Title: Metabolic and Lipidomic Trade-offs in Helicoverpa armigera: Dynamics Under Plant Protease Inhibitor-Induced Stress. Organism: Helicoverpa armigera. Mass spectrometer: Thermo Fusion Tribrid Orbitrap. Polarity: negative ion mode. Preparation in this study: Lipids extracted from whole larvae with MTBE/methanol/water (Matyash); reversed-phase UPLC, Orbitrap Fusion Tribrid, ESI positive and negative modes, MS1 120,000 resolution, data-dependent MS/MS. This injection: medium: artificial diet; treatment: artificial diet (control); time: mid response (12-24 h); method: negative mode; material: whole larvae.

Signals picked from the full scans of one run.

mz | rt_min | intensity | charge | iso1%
729.454 | 9.04 | 4.9e4 | 1 | 38
635.451 | 9.04 | 4.2e4 | 1 | 45
947.438 | 9.04 | 2.6e4 | 1 | 50
681.544 | 9.04 | 2.3e4 | - | -
341.306 | 9.04 | 2.2e4 | - | -
771.426 | 9.04 | 1.7e4 | 1 | 34
581.352 | 9.04 | 1.7e4 | - | -
629.455 | 9.04 | 1.6e4 | 1 | 58
796.514 | 9.04 | 1.5e4 | - | -
733.514 | 9.04 | 1.5e4 | - | -
839.413 | 9.04 | 1.4e4 | - | -
770.496 | 9.04 | 1.3e4 | - | -
651.437 | 9.04 | 1.2e4 | - | -
846.530 | 9.07 | 3.3e4 | 1 | 42
797.442 | 9.07 | 3.1e4 | 1 | 40
703.439 | 9.07 | 2.6e4 | 1 | 33
706.812 | 9.07 | 1.7e4 | - | -
907.401 | 9.07 | 1.3e4 | - | -
787.413 | 9.07 | 1.1e4 | - | -
934.420 | 9.07 | 9.2e3 | - | -
745.472 | 9.07 | 8.7e3 | - | -
663.483 | 9.07 | 8.5e3 | - | -
521.421 | 9.10 | 6.4e4 | 1 | 37
865.429 | 9.10 | 2.3e4 | 1 | 48
758.477 | 9.10 | 2.0e4 | 1 | 49
1001.404 | 9.10 | 1.2e4 | 1 | 54
1069.391 | 9.10 | 9.6e3 | - | -
648.853 | 9.13 | 3.2e4 | - | -
569.468 | 9.13 | 2.6e4 | - | -
609.485 | 9.13 | 1.9e4 | 1 | 62
641.441 | 9.13 | 1.4e4 | - | -
609.522 | 9.13 | 1.3e4 | - | -
864.598 | 9.13 | 9.7e3 | - | -
591.077 | 9.13 | 8.6e3 | - | -
627.404 | 9.16 | 7.3e4 | 1 | 35
523.437 | 9.16 | 6.6e4 | 1 | 44
870.452 | 9.16 | 2.9e4 | 1 | 47
502.850 | 9.16 | 2.4e4 | - | -
705.420 | 9.16 | 2.3e4 | 1 | 44
654.423 | 9.16 | 2.2e4 | 1 | 38
